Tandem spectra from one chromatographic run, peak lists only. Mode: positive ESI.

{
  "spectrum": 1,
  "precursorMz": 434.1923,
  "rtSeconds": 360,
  "mass": [223.1352, 225.1490, 227.1340, 288.1929, 291.1838, 298.2343, 303.1695, 313.2004, 314.1302, 324.3033, 325.2783, 331.2179, 331.2563, 332.2163, 349.1306, 349.2309, 386.3936, 393.1634, 411.1745, 412.1740, 418.2617, 432.2623],
  "int": [57, 28, 36, 29, 26, 37, 26, 68, 29, 33, 27, 43, 34, 26, 42, 35, 33, 56, 100, 30, 27, 66]
}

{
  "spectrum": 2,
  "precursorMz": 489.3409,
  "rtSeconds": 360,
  "mass": [97.1005, 109.1053, 155.0702, 161.1318, 196.1075, 209.0423, 225.1541, 241.1461, 262.1709, 297.2424, 331.2112, 351.0284, 365.1411, 385.1630, 387.1445, 401.1693, 414.7791, 431.1395, 434.0351, 454.2874, 479.1937, 489.3380],
  "int": [11, 12, 15, 13, 11, 11, 9, 11, 10, 10, 15, 11, 11, 11, 11, 10, 10, 9, 10, 11, 10, 100]
}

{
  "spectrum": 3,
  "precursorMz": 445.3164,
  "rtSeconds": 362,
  "mass": [107.9697, 109.0969, 175.0266, 177.1088, 188.1052, 254.8542, 283.0417, 286.8825, 305.2018, 340.2131, 342.2337, 345.2611, 365.2242, 365.7260, 379.3453, 381.1526, 383.1355, 391.4527, 410.2502, 414.8474, 428.8541, 445.3164],
  "int": [14, 16, 13, 12, 14, 17, 13, 17, 16, 11, 12, 14, 16, 12, 9, 10, 10, 12, 15, 14, 11, 100]
}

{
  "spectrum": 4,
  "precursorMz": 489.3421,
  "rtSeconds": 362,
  "mass": [243.1627, 331.2208, 332.2194, 342.8742, 347.1855, 350.8938, 352.0459, 367.3634, 401.1966, 411.1652, 412.1094, 413.1679, 425.1758, 426.8219, 434.2873, 437.1905, 442.2074, 444.1616, 449.7032, 460.2195, 474.4202, 489.3389],
  "int": [21, 26, 18, 16, 21, 18, 17, 22, 16, 22, 20, 18, 20, 19, 22, 26, 19, 23, 21, 17, 28, 100]
}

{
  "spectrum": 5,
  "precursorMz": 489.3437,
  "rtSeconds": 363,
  "mass": [153.0926, 193.8965, 223.1469, 240.9119, 243.1613, 258.1767, 302.2107, 324.1812, 330.1781, 332.2195, 350.3092, 358.0947, 391.2128, 393.1546, 393.8766, 410.8791, 411.1653, 429.1302, 444.2037, 471.3280, 487.3569, 489.3375],
  "int": [15, 14, 11, 19, 12, 22, 17, 22, 12, 17, 17, 19, 16, 12, 16, 17, 16, 11, 15, 15, 13, 100]
}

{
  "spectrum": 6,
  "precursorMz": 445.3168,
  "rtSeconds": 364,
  "mass": [129.1655, 202.0874, 203.0555, 253.0667, 280.2247, 305.1949, 334.1982, 344.3084, 358.1474, 365.1445, 366.2208, 377.1793, 380.0934, 384.1991, 397.8416, 397.9130, 399.1677, 419.1647, 443.1937, 443.2484, 443.3657, 445.3137],
  "int": [27, 28, 17, 23, 18, 16, 20, 22, 25, 20, 25, 25, 16, 22, 18, 19, 16, 23, 24, 16, 26, 100]
}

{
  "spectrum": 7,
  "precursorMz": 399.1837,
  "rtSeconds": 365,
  "mass": [83.0867, 88.0536, 127.1522, 135.0540, 142.9389, 144.9863, 151.0955, 239.1374, 283.2606, 289.2222, 308.2990, 319.2819, 320.2917, 328.9113, 333.1414, 339.1800, 346.8934, 352.0204, 355.1544, 397.1709, 397.2409, 399.1796],
  "int": [20, 16, 18, 14, 16, 21, 21, 15, 50, 18, 16, 17, 16, 18, 16, 19, 15, 18, 17, 38, 16, 100]
}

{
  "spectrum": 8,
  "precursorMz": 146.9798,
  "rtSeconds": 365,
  "mass": [86.0163, 105.9541, 123.9641, 126.0875, 130.0124, 133.9560, 146.9822],
  "int": [26, 39, 100, 12, 22, 31, 36]
}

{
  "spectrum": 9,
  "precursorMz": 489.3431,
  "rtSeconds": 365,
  "mass": [84.0886, 248.1147, 251.0809, 293.1250, 318.8928, 331.2166, 391.2527, 401.1590, 405.1348, 411.1578, 418.8762, 419.1719, 427.3487, 435.9391, 437.1791, 442.1819, 460.3910, 486.2816, 486.7948, 487.3742, 487.5587, 489.3388],
  "int": [14, 22, 13, 14, 20, 16, 16, 21, 14, 21, 14, 15, 18, 15, 20, 15, 25, 21, 13, 19, 26, 100]
}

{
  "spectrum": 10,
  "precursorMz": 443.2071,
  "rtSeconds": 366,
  "mass": [89.0623, 142.9363, 144.9359, 239.9806, 250.8948, 251.1784, 259.0307, 283.0753, 316.1954, 319.2051, 333.1502, 334.1529, 335.8109, 361.2557, 365.2206, 366.2171, 399.1718, 403.3830, 423.2631, 441.2703, 441.4374, 443.2032],
  "int": [10, 11, 11, 8, 7, 10, 12, 7, 7, 10, 10, 9, 12, 10, 12, 9, 7, 9, 9, 7, 11, 100]
}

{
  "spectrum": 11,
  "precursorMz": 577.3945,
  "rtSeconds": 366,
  "mass": [175.1372, 179.1076, 232.1338, 247.2099, 287.1994, 288.1946, 297.1462, 308.1101, 309.3332, 333.1520, 353.1628, 424.8317, 443.2026, 444.2188, 510.1405, 534.3000, 537.3063, 564.3968, 574.1674, 575.3468, 575.7507, 577.3874],
  "int": [12, 13, 15, 11, 14, 12, 13, 15, 13, 13, 12, 15, 23, 15, 11, 11, 13, 14, 14, 13, 17, 100]
}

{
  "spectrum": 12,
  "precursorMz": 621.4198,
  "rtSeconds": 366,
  "mass": [80.9236, 191.0738, 287.0781, 297.2388, 299.8264, 309.2878, 332.9922, 347.1289, 347.1932, 347.2562, 349.1154, 350.3026, 443.2003, 444.6776, 452.7962, 454.7747, 462.1547, 553.3104, 561.9519, 565.0396, 590.6929, 621.4150],
  "int": [14, 11, 11, 11, 13, 9, 10, 15, 15, 10, 10, 18, 11, 10, 10, 14, 11, 13, 15, 10, 10, 100]
}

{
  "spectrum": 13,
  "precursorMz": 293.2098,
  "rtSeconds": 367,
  "mass": [97.1043, 135.0099, 215.0311, 217.0628, 234.1989, 251.2036, 261.1830, 274.1126, 277.2199, 281.3013, 291.1854, 293.2063],
  "int": [98, 62, 85, 62, 12, 71, 38, 75, 73, 65, 100, 52]
}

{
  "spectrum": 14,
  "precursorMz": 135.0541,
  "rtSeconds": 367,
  "mass": [134.0755, 135.0507],
  "int": [44, 100]
}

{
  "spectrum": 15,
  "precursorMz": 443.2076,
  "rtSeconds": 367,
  "mass": [85.0285, 124.8486, 124.9909, 133.0779, 142.9397, 144.9310, 217.9191, 255.1560, 275.2100, 294.2425, 325.3352, 327.8476, 333.1516, 334.1544, 335.1331, 351.1323, 361.2593, 364.3125, 379.1091, 400.1656, 440.3388, 443.2040],
  "int": [8, 7, 9, 8, 9, 8, 8, 7, 6, 7, 8, 8, 17, 6, 7, 7, 6, 7, 6, 6, 7, 100]
}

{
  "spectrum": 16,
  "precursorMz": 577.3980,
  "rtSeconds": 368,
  "mass": [194.0488, 250.1800, 264.1871, 269.2117, 294.2254, 294.2493, 303.0964, 305.2018, 308.2216, 311.0705, 365.1444, 391.2009, 437.1852, 443.2107, 446.2053, 447.1595, 466.1135, 466.8781, 502.2424, 503.2681, 560.4297, 577.3958],
  "int": [28, 35, 38, 39, 43, 32, 32, 29, 42, 30, 26, 25, 26, 55, 26, 25, 31, 27, 28, 36, 28, 100]
}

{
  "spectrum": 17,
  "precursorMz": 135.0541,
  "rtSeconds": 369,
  "mass": [81.2675],
  "int": [100]
}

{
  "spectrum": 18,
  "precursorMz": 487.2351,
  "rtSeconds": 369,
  "mass": [163.0740, 217.0922, 222.9718, 261.1671, 319.2124, 330.2579, 339.1652, 351.1439, 357.2450, 368.2755, 383.1398, 401.1746, 402.1737, 403.1635, 411.1697, 425.8737, 439.2715, 442.1853, 444.1789, 464.2095, 471.1126, 487.2286],
  "int": [13, 13, 12, 20, 14, 21, 13, 18, 13, 13, 16, 17, 12, 14, 15, 13, 19, 29, 14, 18, 16, 100]
}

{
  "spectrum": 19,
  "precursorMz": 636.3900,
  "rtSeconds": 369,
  "mass": [232.1218, 243.0964, 250.1740, 268.1883, 293.1419, 307.1754, 340.1614, 349.2977, 359.2363, 365.0574, 365.1349, 365.2474, 365.2854, 366.1403, 366.2287, 367.1388, 367.2495, 487.1984, 508.2917, 558.0411, 613.3250, 633.3704],
  "int": [7, 5, 7, 7, 5, 7, 11, 6, 6, 8, 100, 5, 6, 23, 6, 6, 6, 6, 5, 6, 6, 8]
}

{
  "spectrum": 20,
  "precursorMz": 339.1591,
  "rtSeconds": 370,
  "mass": [97.1005, 113.0734, 120.9704, 121.0973, 142.9382, 151.1475, 186.9290, 193.0696, 238.0468, 247.1132, 299.1658, 299.2897, 315.8987, 322.3222, 327.6609, 329.2432, 337.1011, 337.1246, 337.1866, 339.1564],
  "int": [14, 16, 6, 16, 13, 9, 14, 10, 10, 7, 9, 9, 14, 10, 6, 11, 7, 12, 10, 100]
}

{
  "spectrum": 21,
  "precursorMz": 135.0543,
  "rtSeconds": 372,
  "mass": [105.9581, 115.9615, 135.0508],
  "int": [34, 33, 100]
}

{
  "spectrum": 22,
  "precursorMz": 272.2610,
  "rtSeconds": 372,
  "mass": [95.0859, 123.1302, 157.1252, 174.8847, 211.1958, 223.0401, 252.9942, 255.2366, 270.2671, 270.3194, 272.2610],
  "int": [26, 18, 26, 6, 18, 19, 7, 15, 12, 10, 100]
}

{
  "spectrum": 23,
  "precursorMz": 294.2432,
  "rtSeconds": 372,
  "mass": [93.0706, 110.0672, 167.0293, 294.2442],
  "int": [32, 35, 42, 100]
}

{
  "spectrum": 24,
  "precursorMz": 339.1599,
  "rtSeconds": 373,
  "mass": [123.1160, 142.9395, 150.1224, 253.9538, 273.2147, 278.0620, 280.1886, 299.1647, 299.7200, 314.0316, 317.6759, 319.1913, 337.0991, 337.1999, 337.2269, 339.1589],
  "int": [7, 43, 1, 8, 12, 7, 5, 8, 8, 7, 13, 9, 8, 11, 9, 100]
}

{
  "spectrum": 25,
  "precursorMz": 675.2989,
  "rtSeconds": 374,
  "mass": [133.0841, 151.1011, 175.0927, 243.1742, 249.0618, 283.2062, 299.1659, 307.0780, 320.0696, 335.2139, 337.2001, 353.0549, 365.1337, 366.1361, 366.2176, 367.1416, 427.1022, 440.3230, 475.2619, 583.3451, 594.5476, 672.0447],
  "int": [13, 14, 15, 15, 12, 13, 13, 13, 12, 22, 17, 16, 100, 41, 16, 15, 13, 12, 16, 14, 13, 14]
}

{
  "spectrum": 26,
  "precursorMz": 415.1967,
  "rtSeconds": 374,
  "mass": [136.9173, 144.0944, 154.9316, 156.9284, 172.9457, 190.9504, 297.2701, 300.1713, 308.2292, 315.2911, 319.2747, 319.3015, 327.1787, 336.1285, 336.3218, 351.1521, 368.3177, 369.1599, 370.1636, 387.1800, 392.1739, 412.1789],
  "int": [44, 36, 42, 30, 40, 41, 28, 35, 29, 37, 33, 38, 31, 30, 45, 100, 36, 58, 58, 61, 37, 39]
}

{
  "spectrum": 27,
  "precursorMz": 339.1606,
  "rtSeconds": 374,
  "mass": [142.9407, 215.0317, 215.9222, 221.8601, 224.9099, 242.9296, 296.2906, 311.1838, 317.1732, 336.0926, 337.2092, 339.1588],
  "int": [12, 8, 12, 4, 12, 12, 10, 13, 10, 4, 10, 100]
}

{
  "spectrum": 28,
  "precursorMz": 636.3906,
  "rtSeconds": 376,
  "mass": [188.9331, 223.1087, 225.1633, 243.1092, 308.2295, 330.2186, 331.2205, 339.1568, 341.2603, 365.1384, 366.1363, 367.1476, 367.2499, 369.0703, 384.8903, 427.2545, 443.2076, 454.1480, 527.5918, 547.2974, 549.6076, 581.0611],
  "int": [5, 5, 6, 7, 5, 6, 5, 13, 6, 100, 19, 12, 5, 5, 5, 4, 6, 5, 5, 7, 6, 6]
}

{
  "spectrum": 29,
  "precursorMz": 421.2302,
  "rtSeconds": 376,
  "mass": [99.1277, 203.0418, 204.1599, 221.0459, 243.0750, 276.9555, 293.1355, 308.2294, 310.2194, 314.6595, 321.1459, 321.1773, 328.8647, 335.1849, 341.2682, 342.2637, 355.2201, 369.2919, 374.3003, 380.2029, 394.3513, 421.2294],
  "int": [21, 24, 22, 21, 23, 32, 22, 28, 26, 29, 32, 23, 23, 22, 100, 53, 25, 23, 23, 22, 22, 74]
}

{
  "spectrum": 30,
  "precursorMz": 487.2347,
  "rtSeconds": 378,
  "mass": [89.0566, 129.0998, 133.0870, 211.1492, 231.9335, 259.0040, 259.7832, 285.1803, 325.2023, 339.0876, 369.1646, 407.2791, 407.3321, 415.1064, 420.1750, 442.1726, 445.2065, 445.2392, 446.2302, 450.4920, 485.3336, 487.2300],
  "int": [12, 15, 12, 15, 14, 14, 18, 15, 25, 12, 15, 20, 17, 13, 13, 16, 12, 12, 13, 16, 14, 100]
}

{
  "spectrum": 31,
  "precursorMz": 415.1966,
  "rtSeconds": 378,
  "mass": [136.9230, 154.9358, 167.0367, 172.9443, 174.9449, 221.1339, 225.0522, 237.1143, 274.1287, 287.1889, 297.2659, 319.2758, 321.2797, 330.2015, 333.1378, 351.1472, 369.1595, 369.2181, 371.1584, 382.8511, 392.1768, 403.4823],
  "int": [41, 32, 31, 26, 29, 24, 26, 31, 22, 23, 24, 22, 30, 28, 27, 24, 100, 27, 24, 21, 50, 26]
}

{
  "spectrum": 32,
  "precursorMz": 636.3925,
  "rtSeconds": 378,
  "mass": [91.0629, 135.0883, 142.9432, 199.1266, 210.1101, 217.1036, 221.1369, 291.1086, 324.1845, 325.3170, 333.1951, 338.2056, 339.1564, 341.1578, 353.1736, 365.1363, 373.1687, 404.1337, 415.3253, 508.2056, 535.9603, 588.5382],
  "int": [31, 34, 37, 40, 37, 25, 33, 34, 32, 31, 25, 25, 100, 45, 35, 54, 37, 26, 28, 26, 45, 48]
}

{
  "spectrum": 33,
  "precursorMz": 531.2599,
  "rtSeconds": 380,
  "mass": [89.0585, 204.0231, 210.1189, 247.9953, 280.2081, 329.8674, 333.2099, 338.9634, 373.2382, 375.2119, 437.2393, 442.1939, 447.1512, 451.2877, 452.1318, 452.3021, 469.3181, 488.2785, 495.2912, 528.2487, 529.3646, 531.2602],
  "int": [20, 24, 20, 27, 18, 20, 16, 18, 22, 22, 20, 18, 21, 21, 19, 26, 21, 20, 18, 18, 19, 100]
}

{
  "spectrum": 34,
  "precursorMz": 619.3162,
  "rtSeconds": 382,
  "mass": [89.0584, 199.1186, 201.0852, 237.0627, 251.1943, 277.1804, 308.2151, 342.1533, 350.9092, 401.1613, 439.0632, 458.8303, 499.3606, 500.3695, 501.1962, 534.4429, 539.3925, 539.4294, 582.7589, 587.0976, 600.9317, 617.4293],
  "int": [86, 100, 77, 72, 82, 79, 74, 77, 81, 67, 72, 75, 95, 75, 77, 77, 72, 79, 89, 91, 65, 68]
}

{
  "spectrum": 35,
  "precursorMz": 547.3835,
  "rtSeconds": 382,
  "mass": [107.9637, 111.0732, 153.1272, 157.0031, 177.1143, 220.1801, 235.1283, 250.1898, 257.9054, 301.1367, 320.9168, 340.1769, 351.1849, 355.8217, 371.1590, 381.1182, 432.7350, 445.1016, 491.2941, 501.3342, 545.4117, 547.3812],
  "int": [15, 15, 15, 16, 19, 11, 14, 12, 15, 15, 17, 12, 17, 12, 13, 12, 14, 12, 12, 12, 12, 100]
}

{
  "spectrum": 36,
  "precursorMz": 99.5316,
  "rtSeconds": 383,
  "mass": [79.0189, 88.6725],
  "int": [98, 100]
}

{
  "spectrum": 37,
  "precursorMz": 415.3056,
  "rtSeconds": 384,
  "mass": [140.0668, 190.1406, 197.9838, 220.9897, 260.1720, 274.0999, 301.1487, 302.1454, 306.2423, 329.1894, 333.1344, 347.2419, 351.1406, 369.1581, 369.3760, 373.2160, 378.3862, 381.3050, 394.2130, 409.9572, 413.1886, 415.3017],
  "int": [12, 10, 19, 18, 14, 11, 11, 8, 13, 13, 11, 10, 11, 11, 11, 12, 13, 9, 11, 11, 27, 100]
}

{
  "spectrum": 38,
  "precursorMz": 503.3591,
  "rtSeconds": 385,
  "mass": [132.9888, 228.9483, 277.1740, 278.2147, 293.1252, 301.1163, 302.1491, 302.1802, 324.1926, 379.1681, 388.7079, 405.8320, 416.8275, 419.2390, 425.1809, 434.1873, 443.1615, 443.3164, 443.3499, 463.1266, 499.7996, 503.3544],
  "int": [20, 22, 22, 21, 16, 23, 16, 18, 20, 20, 17, 19, 17, 18, 15, 24, 15, 23, 16, 24, 25, 100]
}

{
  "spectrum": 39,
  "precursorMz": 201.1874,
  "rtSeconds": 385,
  "mass": [90.9759, 91.0233, 142.9675, 147.0870, 157.0905, 159.9602, 176.9848, 178.9908, 180.0140],
  "int": [93, 16, 82, 80, 100, 86, 91, 41, 77]
}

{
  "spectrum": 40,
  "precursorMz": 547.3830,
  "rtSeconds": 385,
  "mass": [132.0720, 138.9392, 166.0875, 199.1281, 210.1194, 239.0945, 243.1526, 256.8942, 272.2000, 276.1650, 281.9059, 320.2690, 325.9318, 407.8458, 438.9887, 476.2903, 501.9539, 532.0553, 543.8179, 544.9734, 545.3449, 547.3806],
  "int": [19, 15, 19, 21, 17, 20, 17, 17, 14, 20, 19, 14, 18, 18, 14, 18, 19, 18, 21, 20, 17, 100]
}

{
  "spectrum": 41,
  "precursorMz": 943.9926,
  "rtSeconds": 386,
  "mass": [158.9629, 378.3354, 403.0836, 485.7902, 495.3138, 531.1649, 562.7917, 627.3433, 661.7565, 664.3428, 753.6975, 792.9183, 827.1571, 849.0245, 853.8297, 854.4633, 863.7729, 874.5500, 879.3442, 885.3762, 940.4935, 943.9996],
  "int": [18, 20, 16, 23, 25, 19, 20, 19, 20, 20, 22, 24, 30, 23, 21, 17, 19, 20, 23, 17, 21, 100]
}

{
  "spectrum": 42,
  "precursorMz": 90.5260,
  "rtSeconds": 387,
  "mass": [75.0289, 79.0181, 85.6920, 88.0246],
  "int": [6, 30, 22, 100]
}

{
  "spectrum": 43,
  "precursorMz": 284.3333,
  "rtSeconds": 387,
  "mass": [76.0453, 94.0152, 103.0710, 125.0912, 144.8714, 157.1252, 168.9808, 195.1784, 204.8936, 221.2557, 241.1469, 245.1510, 254.8674, 265.2619, 284.3331],
  "int": [28, 15, 14, 14, 14, 23, 15, 12, 11, 12, 16, 18, 16, 10, 100]
}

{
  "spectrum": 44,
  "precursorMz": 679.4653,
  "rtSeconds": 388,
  "mass": [133.0850, 135.0547, 144.0753, 220.9334, 275.1280, 276.1417, 353.2753, 362.7849, 383.1945, 393.2025, 404.9107, 408.2272, 457.1790, 474.2348, 499.2569, 590.4567, 594.9549, 597.3052, 644.8950, 654.8985, 676.6515, 679.4581],
  "int": [44, 45, 45, 45, 34, 44, 47, 50, 37, 42, 44, 48, 33, 57, 38, 36, 39, 34, 41, 43, 60, 100]
}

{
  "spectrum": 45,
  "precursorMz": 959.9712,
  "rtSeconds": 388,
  "mass": [281.7988, 301.1436, 338.2722, 423.3576, 457.2172, 667.9055, 675.2604, 764.0695, 780.2289, 804.1648, 817.9625, 834.9838, 838.4471, 845.3548, 857.2857, 888.9606, 905.0793, 909.6865, 920.2566, 952.1921, 956.1486, 959.9568],
  "int": [27, 30, 21, 24, 17, 23, 21, 21, 23, 23, 19, 17, 20, 28, 26, 20, 18, 18, 21, 18, 27, 100]
}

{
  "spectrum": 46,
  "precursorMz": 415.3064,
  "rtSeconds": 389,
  "mass": [86.0292, 151.0938, 171.1387, 205.0844, 226.2238, 229.1046, 239.1350, 244.2266, 278.8950, 283.2651, 288.0159, 301.1436, 306.8479, 320.3827, 337.2086, 357.1963, 370.0334, 385.1670, 405.2029, 413.2080, 413.3244, 415.3039],
  "int": [17, 19, 14, 16, 21, 14, 14, 17, 19, 17, 15, 27, 15, 18, 16, 14, 22, 21, 19, 15, 21, 100]
}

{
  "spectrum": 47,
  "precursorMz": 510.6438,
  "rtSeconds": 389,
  "mass": [135.0494, 144.0705, 170.2007, 177.1117, 207.0944, 241.1222, 319.3120, 324.3571, 327.2290, 347.1453, 358.2345, 375.2394, 397.2433, 422.2125, 443.7475, 451.2109, 452.1958, 455.3479, 494.9423, 507.3351, 508.2740, 508.3260],
  "int": [69, 86, 64, 51, 46, 73, 74, 51, 51, 55, 57, 57, 54, 57, 69, 61, 51, 57, 45, 80, 51, 100]
}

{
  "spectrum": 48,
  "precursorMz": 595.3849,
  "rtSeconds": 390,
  "mass": [158.9629, 215.0938, 238.8636, 242.8608, 250.2023, 273.1323, 301.1522, 315.1779, 334.6712, 337.1061, 349.1899, 398.8978, 415.1476, 419.1040, 454.1432, 548.2509, 557.2379, 569.3502, 569.6587, 589.4128, 593.3793, 595.3802],
  "int": [10, 9, 8, 9, 9, 10, 10, 8, 7, 8, 7, 9, 8, 7, 7, 8, 8, 13, 11, 10, 7, 100]
}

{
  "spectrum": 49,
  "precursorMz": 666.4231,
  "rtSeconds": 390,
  "mass": [89.0567, 144.0776, 184.0744, 222.0877, 226.9511, 258.2440, 265.1548, 287.1456, 293.9699, 331.1730, 337.1646, 350.9314, 367.1365, 386.8236, 458.3787, 510.2530, 557.2473, 583.4338, 661.9356, 663.3398, 664.3388, 666.4153],
  "int": [12, 16, 14, 15, 12, 14, 11, 11, 13, 11, 16, 11, 16, 12, 13, 13, 12, 14, 16, 37, 16, 100]
}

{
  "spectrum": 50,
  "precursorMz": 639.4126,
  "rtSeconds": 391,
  "mass": [117.0866, 128.9489, 232.1373, 241.1502, 271.1477, 273.1820, 295.2163, 323.8884, 351.1555, 363.3271, 370.9296, 385.1674, 408.1512, 431.8837, 444.3011, 553.2961, 559.5040, 600.3768, 604.3502, 627.6183, 633.4214, 639.4080],
  "int": [7, 5, 8, 6, 6, 6, 7, 6, 6, 8, 7, 6, 6, 5, 6, 6, 6, 7, 6, 6, 5, 100]
}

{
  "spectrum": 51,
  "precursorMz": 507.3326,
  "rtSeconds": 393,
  "mass": [171.0711, 188.0210, 188.1028, 190.1844, 231.1291, 256.8940, 277.1838, 291.1297, 312.8696, 325.9208, 329.2072, 333.2032, 365.2819, 384.2076, 393.9760, 405.2631, 407.1350, 415.1237, 433.3271, 482.2770, 503.9743, 507.3302],
  "int": [7, 6, 8, 5, 5, 6, 5, 6, 6, 5, 6, 5, 6, 5, 5, 6, 5, 6, 7, 8, 8, 100]
}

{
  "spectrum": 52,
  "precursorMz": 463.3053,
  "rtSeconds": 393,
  "mass": [166.0900, 171.0633, 199.0991, 249.1560, 250.1710, 257.2512, 286.9976, 301.1645, 322.1831, 332.2165, 341.1940, 377.2070, 379.1696, 383.2180, 385.1633, 397.1705, 415.1764, 424.2872, 437.9265, 459.0138, 461.2151, 463.3032],
  "int": [6, 6, 7, 4, 7, 5, 7, 5, 5, 7, 5, 6, 5, 5, 6, 6, 6, 8, 10, 9, 4, 100]
}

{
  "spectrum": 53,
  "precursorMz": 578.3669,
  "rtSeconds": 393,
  "mass": [88.0462, 133.0943, 168.1133, 239.1190, 243.9532, 245.0760, 277.1573, 309.1587, 349.1382, 414.1315, 473.3517, 555.6855, 557.5953, 559.9930, 567.3640, 568.6106, 575.1265, 575.3602, 575.5129, 575.8612, 576.3822, 578.3636],
  "int": [12, 10, 10, 11, 12, 13, 14, 19, 12, 11, 14, 13, 13, 12, 19, 12, 12, 13, 12, 11, 15, 100]
}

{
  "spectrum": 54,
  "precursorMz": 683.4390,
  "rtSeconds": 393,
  "mass": [177.1150, 205.8399, 216.1001, 221.1493, 230.9477, 272.9485, 299.1935, 330.9417, 350.8796, 367.1125, 385.1750, 407.3318, 452.3187, 463.2334, 483.1378, 495.2478, 499.1415, 556.8535, 566.7956, 645.8956, 681.4664, 683.4354],
  "int": [11, 9, 8, 9, 8, 10, 8, 13, 8, 8, 9, 13, 8, 10, 8, 11, 8, 8, 10, 8, 8, 100]
}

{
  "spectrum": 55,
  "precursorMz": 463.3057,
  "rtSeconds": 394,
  "mass": [89.0567, 116.9230, 142.9340, 195.0672, 222.9778, 247.1225, 250.1803, 254.1438, 262.3061, 263.1185, 271.1441, 313.2706, 335.2245, 337.2413, 394.9078, 395.1766, 398.1911, 431.2426, 437.5017, 449.0882, 461.2788, 463.3033],
  "int": [9, 10, 8, 7, 9, 9, 8, 10, 7, 7, 10, 9, 7, 7, 9, 7, 8, 12, 9, 7, 8, 100]
}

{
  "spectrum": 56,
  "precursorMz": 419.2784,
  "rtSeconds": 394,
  "mass": [118.8817, 140.9530, 149.1297, 193.0502, 254.1819, 257.1744, 271.1637, 271.1997, 289.2042, 293.1382, 297.2149, 315.2166, 332.1509, 333.2138, 335.1772, 353.1716, 353.7500, 365.2322, 378.1637, 395.2264, 402.9958, 419.2773],
  "int": [11, 11, 7, 9, 7, 9, 8, 6, 9, 11, 16, 9, 10, 7, 9, 7, 12, 8, 10, 9, 11, 100]
}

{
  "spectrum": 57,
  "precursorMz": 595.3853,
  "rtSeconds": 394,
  "mass": [101.0557, 127.1460, 171.0658, 188.1000, 219.1601, 243.1127, 251.2226, 257.2446, 272.1504, 294.1746, 331.1730, 341.8626, 377.2067, 408.3114, 441.0574, 482.7528, 549.6255, 552.7820, 559.3856, 564.7751, 574.6443, 595.3820],
  "int": [7, 8, 9, 11, 10, 8, 6, 7, 7, 6, 7, 6, 7, 6, 7, 6, 7, 10, 7, 9, 7, 100]
}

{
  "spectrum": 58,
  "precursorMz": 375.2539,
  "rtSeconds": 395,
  "mass": [171.9409, 214.0408, 238.2278, 249.1150, 251.1722, 265.1451, 315.2153, 319.0880, 373.1963, 373.2770, 375.2506],
  "int": [19, 18, 13, 18, 16, 21, 17, 4, 18, 18, 100]
}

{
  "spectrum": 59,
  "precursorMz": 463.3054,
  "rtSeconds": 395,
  "mass": [135.0492, 165.0430, 227.1908, 254.1469, 266.9129, 273.1913, 274.0994, 277.0047, 335.0459, 337.1644, 365.2662, 377.1809, 378.1942, 396.1726, 398.1671, 415.1898, 421.1461, 425.9310, 440.9486, 461.2743, 461.3554, 463.3017],
  "int": [6, 7, 5, 8, 5, 6, 5, 5, 8, 10, 5, 6, 8, 6, 6, 5, 6, 7, 6, 11, 9, 100]
}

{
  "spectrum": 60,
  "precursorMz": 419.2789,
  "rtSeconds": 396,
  "mass": [113.1304, 167.0472, 202.9649, 217.0716, 227.1248, 235.0915, 271.1930, 281.2512, 287.1927, 289.1604, 291.2039, 297.2080, 298.2203, 308.2463, 311.1232, 353.1777, 374.2919, 377.1562, 395.1902, 397.1002, 397.1993, 419.2735],
  "int": [11, 12, 14, 11, 15, 11, 11, 20, 13, 12, 17, 14, 11, 11, 11, 15, 17, 11, 13, 12, 16, 100]
}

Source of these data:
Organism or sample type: Homo sapiens
Instrument: maXis
Study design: Skin molecules were sampled by swabbing the hands of volunteers and their mobile phones to test whether traces of a person can be detected on objects. Runs cover several hand samples per volunteer plus one phone sample.
Sample: material: hand skin swab; method: C18 reverse phase, ESI positive, maXis; extract: ethanol-water (1:1); clinical group: healthy
Data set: Trace detection of skin molecules on objects Volunteers 1-11 MS/MS Data
